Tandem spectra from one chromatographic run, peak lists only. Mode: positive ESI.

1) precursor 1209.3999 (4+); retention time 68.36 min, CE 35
645.4438; 102 | 767.9708; 95 | 894.3484; 131 | 901.5015; 73 | 941.0984; 111 | 944.6941; 253 | 959.0460; 72 | 1017.9198; 169 | 1087.7308; 110 | 1104.4929; 66 | 1111.1300; 137 | 1147.5784; 142 | 1165.3510; 146 | 1169.2441; 226 | 1173.8773; 184 | 1186.5653; 192 | 1191.4261; 1000 | 1330.8197; 136 | 1450.8470; 633

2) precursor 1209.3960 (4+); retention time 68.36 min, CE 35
600.2214; 299 | 619.0322; 392 | 643.7005; 325 | 653.8855; 443 | 681.4177; 141 | 703.0472; 228 | 705.2787; 698 | 753.3788; 121 | 799.8639; 251 | 838.8600; 335 | 864.5525; 306 | 959.2015; 61 | 991.5630; 74 | 1047.6764; 89 | 1063.5637; 158 | 1096.6162; 145 | 1123.5112; 218 | 1156.1760; 752 | 1191.7339; 1000 | 1192.9398; 298 | 1235.7053; 118 | 1284.2255; 148 | 1293.7385; 706 | 1451.6519; 367 | 1475.3566; 340 | 1601.7499; 258 | 1747.7863; 478 | 1754.3112; 112 | 1766.2294; 657

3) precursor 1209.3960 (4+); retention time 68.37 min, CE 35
462.3159; 682 | 910.9861; 172 | 982.9252; 463 | 1007.9263; 369 | 1033.5314; 587 | 1105.8074; 670 | 1111.5050; 345 | 1112.8196; 159 | 1123.4580; 193 | 1190.7140; 226 | 1199.3005; 215 | 1227.1282; 1000 | 1250.6639; 545 | 1746.7209; 215 | 1933.8981; 355

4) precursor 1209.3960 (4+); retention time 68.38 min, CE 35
480.4114; 301 | 583.4824; 225 | 584.3323; 325 | 639.3304; 116 | 791.0697; 135 | 825.3502; 475 | 883.7426; 236 | 893.5356; 351 | 916.2202; 951 | 918.3612; 517 | 1029.7196; 161 | 1031.4963; 161 | 1036.7094; 427 | 1148.3252; 171 | 1166.9243; 110 | 1171.5833; 368 | 1188.0054; 337 | 1190.0225; 174 | 1191.7458; 170 | 1253.2413; 170 | 1272.8203; 226 | 1284.9858; 241 | 1289.5997; 143 | 1300.4637; 412 | 1307.8274; 325 | 1393.6497; 762 | 1407.3224; 96 | 1460.3143; 349 | 1470.1614; 481 | 1493.2743; 288 | 1518.0940; 495 | 1602.4915; 425 | 1680.0487; 240 | 1757.4377; 1000 | 1767.1155; 131 | 1792.5100; 421

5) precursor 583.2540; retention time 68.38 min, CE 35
209.1532; 23 | 237.1641; 24 | 238.1592; 20 | 269.2097; 58 | 297.1401; 1000 | 299.2019; 102 | 510.2967; 29 | 523.3931; 23 | 538.4437; 20 | 539.4654; 50 | 565.3262; 207 | 566.3665; 61

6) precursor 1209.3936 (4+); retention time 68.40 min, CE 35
447.3338; 331 | 640.5699; 414 | 697.6774; 295 | 745.5411; 313 | 768.5464; 494 | 834.7030; 169 | 859.7621; 895 | 927.6443; 470 | 1026.8179; 309 | 1047.4829; 127 | 1077.9625; 169 | 1136.6489; 536 | 1155.9493; 916 | 1192.2961; 1000 | 1535.3636; 475 | 1891.8976; 862

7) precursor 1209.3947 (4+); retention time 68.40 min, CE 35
365.0830; 270 | 538.2073; 273 | 645.0798; 507 | 754.0610; 169 | 800.6086; 174 | 879.4371; 263 | 886.6942; 262 | 928.6207; 630 | 933.0303; 540 | 959.2197; 361 | 1036.9653; 518 | 1047.7822; 221 | 1081.0697; 279 | 1089.4392; 333 | 1110.7451; 206 | 1148.2920; 309 | 1154.1396; 206 | 1156.2769; 686 | 1159.6516; 192 | 1181.6199; 383 | 1183.0413; 319 | 1189.8970; 457 | 1191.4667; 200 | 1192.2314; 884 | 1246.2338; 211 | 1261.5807; 1000 | 1293.7671; 492 | 1318.4099; 331 | 1320.9905; 704 | 1358.4315; 408 | 1393.5375; 564 | 1420.9418; 185 | 1462.3640; 273 | 1609.7600; 216 | 1614.9021; 458 | 1757.0828; 237

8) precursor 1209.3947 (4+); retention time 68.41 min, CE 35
842.6165; 319 | 1013.9736; 302 | 1062.7817; 496 | 1094.9506; 366 | 1095.7534; 149 | 1137.4084; 1000 | 1209.4093; 223

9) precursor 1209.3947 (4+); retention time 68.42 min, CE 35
410.6178; 115 | 645.0358; 49 | 738.0879; 87 | 959.7347; 91 | 976.1793; 65 | 1036.2626; 77 | 1037.5343; 109 | 1052.8728; 54 | 1055.8188; 61 | 1069.9792; 62 | 1081.1208; 143 | 1132.6497; 63 | 1155.2203; 61 | 1182.0929; 58 | 1188.8656; 79 | 1192.5204; 101 | 1193.1421; 147 | 1227.6483; 85 | 1256.8279; 71 | 1261.7871; 219 | 1293.5398; 60 | 1325.8759; 60 | 1332.0712; 118 | 1334.9264; 180 | 1355.8157; 68 | 1387.8752; 88 | 1393.7870; 94 | 1427.6178; 125 | 1428.5742; 75 | 1445.0885; 68 | 1470.8746; 468 | 1471.5416; 108 | 1476.5580; 1000 | 1543.6022; 72 | 1613.8141; 81 | 1689.2770; 51

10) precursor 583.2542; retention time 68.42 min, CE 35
209.1880; 24 | 237.1755; 26 | 269.2242; 53 | 297.1554; 1000 | 299.1681; 104 | 523.2040; 24 | 539.4517; 54 | 565.3143; 208 | 566.4271; 41

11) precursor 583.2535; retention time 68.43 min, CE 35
209.0713; 28 | 269.2054; 56 | 297.1567; 1000 | 298.2157; 25 | 299.2359; 104 | 510.3571; 23 | 523.3140; 23 | 538.3582; 21 | 539.4036; 61 | 565.3041; 203 | 566.3588; 48

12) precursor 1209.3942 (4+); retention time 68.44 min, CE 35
815.1880; 68 | 885.3197; 49 | 987.8436; 49 | 1009.7441; 72 | 1036.7037; 64 | 1043.3245; 74 | 1043.9890; 67 | 1055.6688; 93 | 1077.8218; 79 | 1164.2009; 288 | 1168.6388; 199 | 1172.0894; 119 | 1178.3088; 137 | 1192.9108; 76 | 1231.4740; 59 | 1255.5352; 110 | 1261.7419; 325 | 1267.5217; 66 | 1326.4758; 49 | 1356.0856; 222 | 1358.1981; 73 | 1393.9744; 202 | 1427.3513; 408 | 1428.0330; 59 | 1431.5057; 80 | 1442.5651; 74 | 1461.5729; 63 | 1470.5930; 444 | 1476.5396; 1000 | 1479.6974; 81 | 1558.2279; 50 | 1734.7128; 65 | 1738.7292; 67 | 1873.1755; 51 | 1900.1213; 71 | 1919.3523; 53

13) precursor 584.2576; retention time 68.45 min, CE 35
209.0855; 26 | 269.1624; 53 | 297.1805; 1000 | 298.1907; 184 | 299.1902; 110 | 539.4254; 34 | 540.3983; 22 | 565.3539; 148 | 566.4307; 88

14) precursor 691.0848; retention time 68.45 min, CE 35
252.9042; 84 | 259.1808; 93 | 270.2885; 264 | 282.9835; 84 | 312.2785; 81 | 316.1088; 101 | 327.3984; 107 | 383.2910; 74 | 394.0903; 193 | 405.1151; 101 | 420.1081; 86 | 421.2845; 127 | 470.3394; 71 | 491.9337; 122 | 503.3609; 72 | 508.3749; 230 | 520.6313; 177 | 543.8245; 81 | 553.4457; 184 | 571.6968; 74 | 578.2199; 125 | 595.3588; 126 | 604.2613; 92 | 627.4106; 89 | 629.2680; 81 | 632.0645; 126 | 640.2459; 152 | 645.9067; 160 | 647.4612; 110 | 649.9291; 114 | 653.9340; 124 | 658.4168; 191 | 659.4318; 244 | 661.4904; 154 | 672.4555; 1000 | 673.4165; 902

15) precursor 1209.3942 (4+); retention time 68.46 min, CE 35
846.8029; 39 | 902.5310; 32 | 959.2017; 34 | 1036.6643; 33 | 1054.6047; 54 | 1056.4817; 36 | 1108.4762; 38 | 1163.5933; 61 | 1165.1250; 60 | 1183.4730; 33 | 1192.3630; 137 | 1256.7258; 31 | 1261.6886; 113 | 1262.3947; 219 | 1291.9846; 40 | 1356.0354; 81 | 1384.1772; 46 | 1393.9529; 91 | 1394.6660; 141 | 1422.3428; 49 | 1427.8982; 158 | 1451.3383; 31 | 1452.6180; 72 | 1458.8680; 42 | 1460.2941; 34 | 1470.3279; 64 | 1470.9838; 125 | 1471.9734; 58 | 1472.7399; 34 | 1476.9037; 1000 | 1477.6156; 58 | 1509.4103; 39 | 1540.8676; 39 | 1558.0570; 36 | 1893.0487; 33 | 1895.2430; 39

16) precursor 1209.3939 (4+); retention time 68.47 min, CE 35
654.9037; 112 | 738.8157; 71 | 902.6057; 100 | 946.4006; 95 | 958.5535; 64 | 1012.9755; 140 | 1037.2878; 91 | 1038.7031; 78 | 1052.2126; 83 | 1097.1199; 207 | 1098.5760; 146 | 1116.4631; 116 | 1117.1189; 110 | 1171.8665; 92 | 1191.8457; 106 | 1192.5758; 186 | 1236.3953; 76 | 1261.5627; 181 | 1356.1748; 257 | 1358.6958; 123 | 1369.2457; 72 | 1417.1012; 75 | 1419.7661; 68 | 1421.5428; 102 | 1427.4177; 121 | 1451.9738; 116 | 1470.5634; 388 | 1476.5569; 1000 | 1478.6566; 107 | 1599.8527; 70 | 1655.9376; 97 | 1679.9203; 68 | 1881.4840; 108 | 1882.6703; 120 | 1892.4108; 164 | 1980.6633; 117

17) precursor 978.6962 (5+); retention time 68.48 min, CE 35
539.5700; 297 | 618.5204; 296 | 633.9821; 524 | 644.9372; 297 | 654.3643; 843 | 701.7614; 355 | 816.4623; 998 | 843.1325; 377 | 860.2805; 349 | 893.7475; 634 | 950.3682; 302 | 958.2762; 316 | 959.3732; 363 | 961.0518; 523 | 1014.4700; 355 | 1058.9019; 360 | 1073.0233; 417 | 1115.4923; 283 | 1116.5745; 351 | 1120.5144; 287 | 1121.3538; 284 | 1133.8501; 429 | 1155.8909; 599 | 1156.7068; 593 | 1181.5068; 402 | 1188.9885; 588 | 1190.9742; 357 | 1192.0126; 686 | 1195.4690; 549 | 1291.7666; 294 | 1320.3190; 1000 | 1320.9971; 583 | 1393.7797; 341 | 1394.5154; 619 | 1486.6466; 725 | 1487.6002; 323

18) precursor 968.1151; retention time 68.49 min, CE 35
403.2127; 94 | 513.0438; 105 | 519.2825; 89 | 565.2917; 80 | 586.4141; 79 | 609.4721; 109 | 618.3605; 89 | 637.1313; 154 | 643.5176; 89 | 644.7032; 216 | 665.7678; 117 | 673.2751; 86 | 683.7062; 101 | 701.3076; 207 | 742.2380; 90 | 743.6503; 99 | 752.1531; 108 | 753.3549; 162 | 794.6456; 185 | 822.1750; 150 | 832.8174; 104 | 838.2987; 171 | 872.7230; 141 | 882.5840; 223 | 886.7817; 302 | 894.8845; 136 | 895.7978; 150 | 909.5345; 1000 | 920.3386; 216 | 921.7017; 114 | 923.8347; 81 | 931.2212; 111 | 939.1370; 509 | 946.1154; 482 | 948.9226; 446 | 949.5515; 302

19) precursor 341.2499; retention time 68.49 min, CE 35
121.0127; 23 | 135.1272; 37 | 148.9993; 23 | 247.2642; 31 | 305.2638; 30 | 323.2338; 1000

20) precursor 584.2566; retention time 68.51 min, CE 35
209.0979; 24 | 237.0715; 25 | 269.1486; 55 | 297.1571; 1000 | 298.1627; 206 | 299.2076; 100 | 300.1943; 23 | 539.4199; 43 | 540.4177; 23 | 565.3892; 156 | 566.4187; 105

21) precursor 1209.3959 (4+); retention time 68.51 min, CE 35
551.6429; 98 | 619.2141; 105 | 833.3285; 129 | 886.5065; 102 | 997.3358; 108 | 1036.8270; 99 | 1037.7048; 102 | 1048.3221; 159 | 1066.2029; 155 | 1120.1219; 176 | 1121.4254; 125 | 1139.3374; 142 | 1156.6882; 113 | 1164.1230; 197 | 1168.7028; 394 | 1193.9054; 130 | 1222.8433; 128 | 1250.0911; 368 | 1254.0781; 159 | 1256.3718; 178 | 1262.0100; 504 | 1356.3911; 740 | 1394.0394; 454 | 1427.9188; 163 | 1432.1921; 103 | 1476.6584; 1000 | 1477.6077; 262 | 1612.5795; 172 | 1624.0419; 136 | 1681.3608; 100 | 1757.6254; 360 | 1792.5350; 118 | 1801.7123; 133 | 1892.3636; 270 | 1895.0237; 106 | 1932.7761; 102

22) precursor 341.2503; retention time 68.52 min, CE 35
121.0995; 27 | 135.1176; 35 | 146.9655; 22 | 149.0531; 22 | 161.1054; 27 | 247.2890; 49 | 305.2857; 26 | 323.2385; 1000

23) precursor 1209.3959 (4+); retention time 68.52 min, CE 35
410.1770; 55 | 489.6017; 61 | 644.9763; 41 | 771.3422; 34 | 814.6382; 35 | 847.8899; 38 | 885.2712; 60 | 899.9362; 49 | 950.2637; 92 | 1055.2268; 98 | 1055.9138; 54 | 1073.3425; 39 | 1123.9854; 42 | 1191.7981; 57 | 1255.9623; 61 | 1262.0043; 433 | 1267.1896; 39 | 1284.7152; 90 | 1353.9537; 168 | 1365.1772; 37 | 1394.2765; 297 | 1399.5061; 77 | 1428.0004; 273 | 1446.7816; 52 | 1452.5995; 81 | 1464.4153; 56 | 1471.0421; 214 | 1477.0015; 1000 | 1477.9471; 74 | 1628.6298; 35 | 1715.5583; 43 | 1746.4314; 44 | 1757.0497; 36 | 1790.7032; 84 | 1805.4603; 80 | 1843.6464; 39

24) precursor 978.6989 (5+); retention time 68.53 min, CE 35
590.2889; 186 | 618.4802; 177 | 634.2007; 300 | 654.3205; 696 | 750.7742; 352 | 816.4283; 438 | 872.6348; 307 | 893.8232; 521 | 950.4663; 249 | 958.4056; 390 | 959.2205; 243 | 960.2392; 273 | 1073.8152; 222 | 1109.6111; 272 | 1110.2947; 350 | 1114.2856; 198 | 1116.3313; 260 | 1121.0913; 307 | 1156.1948; 811 | 1189.0200; 336 | 1190.2041; 280 | 1191.5103; 312 | 1192.2382; 325 | 1195.3218; 252 | 1212.5070; 209 | 1219.3214; 206 | 1248.4391; 241 | 1291.6798; 237 | 1318.9303; 258 | 1320.0585; 285 | 1320.6658; 815 | 1321.5585; 250 | 1393.6783; 482 | 1394.5975; 382 | 1487.2203; 1000 | 1543.0621; 194

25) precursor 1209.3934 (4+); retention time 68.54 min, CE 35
410.2166; 68 | 437.4074; 33 | 561.2379; 32 | 667.1362; 39 | 800.5865; 47 | 856.0135; 43 | 1054.6487; 62 | 1066.6736; 69 | 1135.2273; 33 | 1144.8519; 39 | 1154.1069; 41 | 1163.4136; 41 | 1164.0908; 96 | 1176.5157; 33 | 1192.3267; 59 | 1255.7457; 32 | 1261.3687; 121 | 1262.1511; 544 | 1282.1339; 33 | 1290.9700; 53 | 1356.2134; 155 | 1393.6354; 81 | 1394.2477; 198 | 1427.5645; 532 | 1428.4342; 76 | 1451.8258; 50 | 1464.8519; 89 | 1467.3601; 60 | 1470.6738; 226 | 1476.7323; 1000 | 1541.1100; 53 | 1568.5112; 49 | 1758.1952; 92 | 1766.4734; 47 | 1815.8619; 76 | 1900.2814; 57

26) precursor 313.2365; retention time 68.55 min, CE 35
277.3268; 90 | 295.1955; 1000

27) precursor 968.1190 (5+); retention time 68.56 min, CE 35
410.1946; 59 | 634.0887; 42 | 640.4886; 49 | 653.6352; 58 | 713.8938; 47 | 752.5990; 44 | 788.2999; 54 | 860.4305; 118 | 872.8543; 154 | 935.0444; 96 | 946.1919; 388 | 946.8913; 117 | 949.2409; 35 | 1017.6057; 39 | 1028.7073; 43 | 1043.0546; 36 | 1045.3455; 78 | 1054.1168; 72 | 1065.9982; 147 | 1071.1399; 115 | 1102.8456; 1000 | 1103.8564; 77 | 1107.9679; 50 | 1126.2231; 44 | 1142.2991; 59 | 1155.7448; 50 | 1164.2295; 73 | 1176.6592; 37 | 1201.8124; 48 | 1203.1161; 53 | 1212.6167; 52 | 1261.1486; 112 | 1261.7649; 203 | 1304.1603; 42 | 1307.1292; 41 | 1356.3269; 37

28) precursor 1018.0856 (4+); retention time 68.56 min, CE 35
721.6955; 57 | 765.5416; 158 | 766.3632; 88 | 778.3218; 98 | 806.9204; 132 | 871.1287; 57 | 878.4879; 343 | 879.2664; 272 | 899.2146; 64 | 908.3186; 207 | 914.3121; 81 | 914.9296; 70 | 958.2156; 94 | 969.8198; 61 | 970.6786; 499 | 971.3506; 370 | 972.0020; 72 | 999.4539; 284 | 1054.4688; 70 | 1063.9492; 483 | 1064.7910; 88 | 1077.0896; 59 | 1120.6003; 95 | 1154.8616; 102 | 1155.8037; 1000 | 1156.7280; 192 | 1157.3633; 68 | 1183.4763; 293 | 1190.1995; 91 | 1198.5090; 86 | 1231.5634; 55 | 1247.5670; 318 | 1268.5968; 136 | 1269.2043; 156 | 1284.7949; 57 | 1348.3066; 95

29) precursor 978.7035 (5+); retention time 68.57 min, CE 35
618.9741; 295 | 633.8956; 630 | 654.6059; 357 | 701.7864; 424 | 750.9480; 317 | 752.0638; 781 | 816.3635; 417 | 830.9207; 575 | 860.4366; 401 | 893.7177; 627 | 940.5037; 365 | 945.6072; 326 | 950.0837; 306 | 951.0169; 431 | 958.8650; 397 | 959.7937; 318 | 961.1609; 732 | 1052.4661; 300 | 1109.8887; 328 | 1110.6376; 536 | 1116.7651; 532 | 1121.2542; 559 | 1155.8938; 433 | 1156.7563; 1000 | 1182.7964; 410 | 1190.1340; 323 | 1191.9619; 508 | 1192.7782; 481 | 1195.2615; 441 | 1196.3169; 313 | 1320.3783; 983 | 1321.1351; 652 | 1321.9525; 558 | 1393.6484; 350 | 1394.3048; 762 | 1487.3704; 606

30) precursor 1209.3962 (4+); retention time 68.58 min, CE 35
575.3680; 97 | 804.4338; 53 | 852.5433; 55 | 958.9664; 69 | 959.8035; 223 | 1037.6300; 119 | 1054.6290; 58 | 1056.5428; 54 | 1103.2913; 111 | 1104.0620; 72 | 1125.7628; 78 | 1139.1431; 100 | 1163.8826; 120 | 1192.5259; 54 | 1255.8737; 153 | 1256.8862; 63 | 1261.5040; 76 | 1262.2808; 177 | 1268.9668; 74 | 1285.1245; 58 | 1355.8535; 54 | 1356.5734; 213 | 1359.6915; 71 | 1384.7408; 77 | 1394.1891; 289 | 1427.6376; 290 | 1433.2906; 63 | 1464.5986; 59 | 1470.9449; 423 | 1476.3688; 280 | 1477.0162; 1000 | 1479.0432; 66 | 1611.1722; 79 | 1675.0498; 57 | 1765.9335; 95 | 1793.5743; 55

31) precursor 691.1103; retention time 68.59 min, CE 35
227.2124; 89 | 250.9017; 101 | 253.1923; 75 | 287.0247; 127 | 375.3024; 110 | 379.3058; 128 | 418.2155; 76 | 435.2430; 173 | 449.2931; 99 | 451.2231; 172 | 469.5164; 86 | 474.3868; 97 | 485.3262; 84 | 490.5812; 251 | 508.7972; 111 | 509.7787; 116 | 511.3200; 106 | 542.4715; 107 | 571.4879; 82 | 579.5579; 91 | 602.4684; 77 | 603.4822; 143 | 609.9234; 162 | 614.5366; 70 | 616.1409; 248 | 629.4254; 108 | 637.6584; 75 | 645.4869; 127 | 647.5284; 175 | 654.7255; 313 | 655.5855; 90 | 656.4363; 202 | 658.3663; 260 | 672.3431; 1000 | 673.3777; 994 | 681.6002; 87

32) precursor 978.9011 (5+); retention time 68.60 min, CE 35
544.4691; 174 | 596.2534; 219 | 633.7479; 377 | 644.7861; 187 | 654.3156; 313 | 712.0591; 177 | 750.7614; 256 | 752.1213; 172 | 808.6504; 240 | 816.7546; 224 | 825.1354; 187 | 860.2138; 173 | 893.7133; 318 | 940.3662; 199 | 945.9873; 261 | 950.0998; 223 | 957.8629; 197 | 959.1078; 276 | 959.9702; 449 | 960.7561; 188 | 1015.1352; 249 | 1059.1458; 216 | 1073.0540; 185 | 1120.7686; 213 | 1155.6176; 320 | 1156.4044; 488 | 1182.5237; 222 | 1190.1730; 211 | 1191.3750; 177 | 1192.3866; 417 | 1248.6299; 181 | 1319.0388; 239 | 1319.9777; 291 | 1320.8132; 645 | 1394.1356; 593 | 1487.1746; 1000

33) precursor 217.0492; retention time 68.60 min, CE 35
161.0472; 82 | 173.0612; 182 | 185.0646; 392 | 189.0697; 239 | 199.1501; 26 | 202.0781; 1000

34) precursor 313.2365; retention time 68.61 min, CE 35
277.1570; 114 | 295.2009; 1000

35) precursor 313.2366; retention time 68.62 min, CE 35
277.1893; 98 | 295.2374; 1000

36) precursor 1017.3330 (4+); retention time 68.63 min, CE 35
358.4594; 156 | 485.4546; 105 | 548.5261; 118 | 555.2386; 177 | 692.3818; 177 | 693.1647; 114 | 765.8162; 406 | 779.1252; 133 | 815.7406; 145 | 821.9933; 188 | 849.3837; 153 | 851.1124; 567 | 854.7590; 176 | 855.3708; 140 | 861.9718; 534 | 869.4164; 110 | 878.7793; 943 | 879.4180; 386 | 970.8835; 235 | 972.8845; 115 | 995.8169; 181 | 998.0028; 156 | 999.2241; 598 | 1000.0779; 144 | 1000.8821; 404 | 1063.5464; 836 | 1076.8486; 200 | 1120.5366; 270 | 1152.3029; 252 | 1155.7997; 1000 | 1156.7371; 149 | 1183.4094; 227 | 1212.0214; 116 | 1247.3069; 147 | 1247.9502; 191 | 1268.8853; 524

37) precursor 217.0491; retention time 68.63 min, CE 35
115.0091; 22 | 116.9794; 23 | 161.0060; 81 | 173.0787; 168 | 184.9768; 367 | 189.0731; 234 | 199.0523; 36 | 202.0002; 1000

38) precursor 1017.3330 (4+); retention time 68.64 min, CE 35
447.9457; 565 | 657.3959; 179 | 659.2444; 160 | 769.5908; 300 | 802.5044; 407 | 825.5724; 172 | 826.2214; 264 | 854.0360; 359 | 854.6389; 385 | 864.4584; 288 | 867.3979; 166 | 880.6284; 213 | 887.4102; 114 | 891.3074; 439 | 900.5522; 105 | 904.3138; 513 | 907.1180; 137 | 915.8682; 416 | 917.6176; 163 | 920.5911; 376 | 930.3027; 472 | 939.4894; 576 | 945.0859; 161 | 973.2833; 464 | 980.4202; 338 | 989.7024; 158 | 997.6486; 481 | 998.3733; 1000 | 999.0677; 494 | 1051.1016; 259 | 1088.8848; 363 | 1155.8881; 233 | 1216.6492; 340 | 1320.6346; 276 | 1459.3820; 616 | 1519.7467; 426

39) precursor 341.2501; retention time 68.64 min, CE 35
109.1327; 23 | 121.1257; 28 | 135.0594; 38 | 147.0307; 23 | 247.2623; 32 | 305.2347; 35 | 323.2489; 1000

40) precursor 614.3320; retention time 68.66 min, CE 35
194.9561; 117 | 219.8695; 143 | 228.0496; 190 | 314.2590; 163 | 343.2439; 104 | 351.0953; 112 | 395.0461; 115 | 449.5381; 212 | 452.4429; 301 | 460.3043; 129 | 474.2031; 113 | 480.2788; 105 | 485.4467; 348 | 486.6880; 155 | 503.4177; 184 | 527.4672; 198 | 528.2947; 124 | 530.3817; 130 | 534.4191; 169 | 539.5689; 107 | 541.2411; 157 | 543.5866; 148 | 553.4266; 145 | 555.3010; 119 | 569.1570; 584 | 570.1469; 466 | 578.2348; 243 | 581.8882; 114 | 583.5344; 165 | 584.5853; 200 | 586.4434; 161 | 595.5629; 1000 | 596.4687; 638 | 597.4896; 231 | 604.7408; 277 | 605.6367; 324

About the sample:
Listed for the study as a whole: Petroselinum crispum, blank sample
Instrument: LTQ-FT (Thermo Fisher Scientific)
Run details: tissue: shoot; organism: Petroselinum crispum; treatment: cultivation shelf grown; cultivar: Paramount
Project: LC-MS analysis of parsley
